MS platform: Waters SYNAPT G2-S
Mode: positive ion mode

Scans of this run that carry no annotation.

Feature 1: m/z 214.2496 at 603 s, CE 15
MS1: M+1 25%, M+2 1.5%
79.0021 303
90.8982 204
106.0644 189
121.1431 142
131.0813 123
158.0919 80
168.0704 213
175.0171 208
183.0769 104
197.0928 322
197.9872 90
214.2488 999

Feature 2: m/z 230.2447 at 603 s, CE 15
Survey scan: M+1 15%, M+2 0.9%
117.0610 371
131.0797 131
132.8976 137
134.0323 371
141.0625 400
143.0665 108
159.1108 86
177.0499 166
194.1030 354
204.7650 245
212.2092 525
212.2315 308
230.2452 999

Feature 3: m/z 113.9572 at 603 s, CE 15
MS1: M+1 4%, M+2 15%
59.0651 311
66.0344 999

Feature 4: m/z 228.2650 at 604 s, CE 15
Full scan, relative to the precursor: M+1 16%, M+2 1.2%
91.0438 33
105.0360 33
140.9951 78
141.0638 118
142.0715 66
142.9481 165
148.0843 50
158.0191 114
176.0537 60
189.9545 80
201.9747 107
222.1815 76
228.2653 999

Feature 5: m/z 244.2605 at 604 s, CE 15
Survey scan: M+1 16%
109.8937 192
123.9420 76
126.0372 141
147.0992 105
149.0513 80
156.8850 141
165.8243 83
175.0668 76
176.1350 58
213.0718 200
216.7583 174
226.2508 167
231.1722 73
244.2619 999

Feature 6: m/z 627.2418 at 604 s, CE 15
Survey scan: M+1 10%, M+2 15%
82.0588 65
255.2534 57
264.0779 98
356.8468 359
392.3013 84
395.2073 45
412.6906 69
421.9500 41
431.6684 53
437.0520 208
461.7142 86
467.2420 112
478.7539 41
480.0139 41
482.2264 114
486.1921 98
510.2863 94
535.1115 73
537.0041 92
563.0978 45
577.1774 61
585.5267 94
590.0188 63
593.2457 139
601.3846 55
605.3168 75
610.2773 65
627.2421 999

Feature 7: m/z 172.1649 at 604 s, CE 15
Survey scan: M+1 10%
116.0590 889
119.0830 486
130.0594 586
130.1525 608
132.0501 284
146.0486 596
172.1645 999

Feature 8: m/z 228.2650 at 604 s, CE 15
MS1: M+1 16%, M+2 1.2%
93.0366 28
115.0457 20
141.0668 39
142.0663 27
149.9025 55
155.9675 67
168.0894 32
169.0986 22
172.1217 22
174.0935 59
184.0817 28
211.1439 43
212.2315 32
228.2657 999

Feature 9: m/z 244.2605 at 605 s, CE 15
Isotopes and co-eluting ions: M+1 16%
91.0474 704
91.0506 223
116.9247 213
143.0803 341
145.0907 384
146.0635 128
155.0850 495
156.0866 341
202.0446 282
203.0790 316
205.1603 137
206.0083 162
208.9719 427
212.9916 120
223.0261 222
226.2496 350
229.1192 128
244.2599 999

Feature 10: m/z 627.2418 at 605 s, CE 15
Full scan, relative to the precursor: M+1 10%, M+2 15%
149.0391 15
225.1803 15
291.1321 26
339.1585 28
395.1162 52
450.2096 23
464.7439 19
471.9954 37
472.8314 22
477.1736 16
513.0369 20
548.2254 17
555.2404 20
562.1272 33
585.8794 59
598.4337 34
605.3061 28
612.5062 20
627.2397 999

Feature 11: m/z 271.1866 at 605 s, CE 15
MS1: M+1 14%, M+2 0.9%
70.0059 253
92.1101 263
105.8988 278
116.0691 189
121.9518 268
122.9420 328
126.8699 164
131.0397 184
162.0494 214
166.8335 268
168.1870 214
170.8979 323
172.9633 293
184.8755 219
186.1888 263
188.1588 189
189.9141 557
190.9081 253
196.0669 303
199.2103 184
204.9268 343
213.9621 432
214.1586 323
215.0397 189
218.0178 323
224.7731 343
255.8301 283
271.1891 999

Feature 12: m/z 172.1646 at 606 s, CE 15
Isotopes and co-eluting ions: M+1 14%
62.8930 452
63.0775 811
115.0521 811
129.0491 320
129.0654 415
131.0672 319
145.0607 773
145.0834 639
155.0814 679
158.0659 999

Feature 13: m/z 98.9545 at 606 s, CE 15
86.2079 999
91.1868 441
97.2150 441

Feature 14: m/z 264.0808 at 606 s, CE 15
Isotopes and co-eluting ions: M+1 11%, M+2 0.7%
81.0628 323
106.0590 533
109.0439 361
133.0224 333
136.0508 438
138.8721 181
139.0294 295
145.0277 371
151.9151 520
156.0570 542
156.8763 219
156.8835 209
157.0583 523
164.8727 209
165.0472 485
184.0543 999
186.0995 438
186.9718 647
200.0442 495
201.9964 599
204.0613 276
205.0617 209
217.0636 247
225.0742 333
232.0249 542
244.9980 257
247.1702 276
264.0793 533

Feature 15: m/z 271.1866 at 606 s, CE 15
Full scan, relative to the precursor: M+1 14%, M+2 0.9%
55.0001 109
101.0181 117
118.9194 117
132.8929 414
136.8730 161
143.9887 148
155.0998 398
156.0905 507
158.8834 180
158.9671 203
172.0751 359
175.1399 109
184.1153 351
191.0253 296
196.0240 359
196.0356 679
203.0676 140
205.9916 226
211.2646 131
226.9825 219
233.0748 265
253.1208 164
271.1864 999

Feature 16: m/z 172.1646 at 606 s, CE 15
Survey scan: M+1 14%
73.0894 143
91.0461 278
156.0732 321
172.1651 999

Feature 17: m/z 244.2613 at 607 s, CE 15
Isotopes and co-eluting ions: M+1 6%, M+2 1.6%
58.0581 150
83.0419 87
101.0285 104
115.0481 266
119.0774 87
128.0522 139
140.9889 98
144.9321 92
156.0755 110
186.9184 156
228.0783 433
232.1198 439
244.2620 999

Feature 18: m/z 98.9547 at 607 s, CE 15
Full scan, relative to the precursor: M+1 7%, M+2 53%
51.0702 676
56.0120 500
56.9138 588
65.9337 411
89.0885 965
90.0648 646
95.9533 646
96.9412 999

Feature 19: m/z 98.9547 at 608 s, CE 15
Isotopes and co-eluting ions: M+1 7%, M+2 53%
52.5733 56
53.0499 999
55.1234 133
60.1535 84
74.1248 116
87.8611 107

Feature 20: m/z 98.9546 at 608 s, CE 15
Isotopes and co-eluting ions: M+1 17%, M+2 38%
60.0111 450
60.0519 208
71.0751 333
71.9865 250
73.9901 233
79.0114 999
79.8981 758
86.0430 333
88.0407 300
97.0682 197

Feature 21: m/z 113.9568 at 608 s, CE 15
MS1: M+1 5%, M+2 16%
52.6748 999
60.8797 460
101.3037 609

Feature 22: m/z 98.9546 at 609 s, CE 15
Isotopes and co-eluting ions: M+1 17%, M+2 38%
61.6203 999

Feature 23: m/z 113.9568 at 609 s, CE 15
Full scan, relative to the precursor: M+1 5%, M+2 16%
98.0765 999

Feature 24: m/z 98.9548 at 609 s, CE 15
50.9755 477
66.9652 999
69.0680 234
81.8759 372
81.9764 287
85.9716 457
87.0211 175

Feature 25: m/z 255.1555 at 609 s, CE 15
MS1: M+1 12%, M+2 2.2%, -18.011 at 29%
69.0624 413
76.9199 402
77.0159 230
108.0069 367
149.1261 218
154.0642 241
154.0713 643
166.9838 230
168.0780 310
173.1228 517
193.1428 390
194.1113 482
194.7957 999
195.0215 586
196.9370 207
199.0746 597
213.9524 172
218.1586 218
235.0292 218
244.1102 172
248.8926 207
255.1553 769

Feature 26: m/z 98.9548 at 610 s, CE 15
70.0348 999
74.9741 766
84.8891 932
89.0111 599
91.1238 833

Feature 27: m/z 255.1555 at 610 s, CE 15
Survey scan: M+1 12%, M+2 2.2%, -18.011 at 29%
77.0308 535
97.9604 217
113.9583 217
117.0652 319
128.0411 376
132.9694 695
141.0638 420
143.0868 420
155.0779 434
160.0796 463
184.1071 362
229.0858 999
241.0929 753
241.1466 275
243.0630 275
244.1160 739

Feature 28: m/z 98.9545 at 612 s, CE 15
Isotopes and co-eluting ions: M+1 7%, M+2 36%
51.0608 292
52.9942 799
54.0126 400
57.9300 722
59.0870 999
61.9175 380
65.0911 522
69.9905 292
71.0488 369
81.9504 307
83.9595 476
87.1190 292
92.9451 338

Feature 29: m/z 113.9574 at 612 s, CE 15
64.6366 697
68.0870 906
68.4321 767
99.3710 463
109.0605 999

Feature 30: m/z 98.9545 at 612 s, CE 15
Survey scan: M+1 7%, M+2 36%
77.3176 999
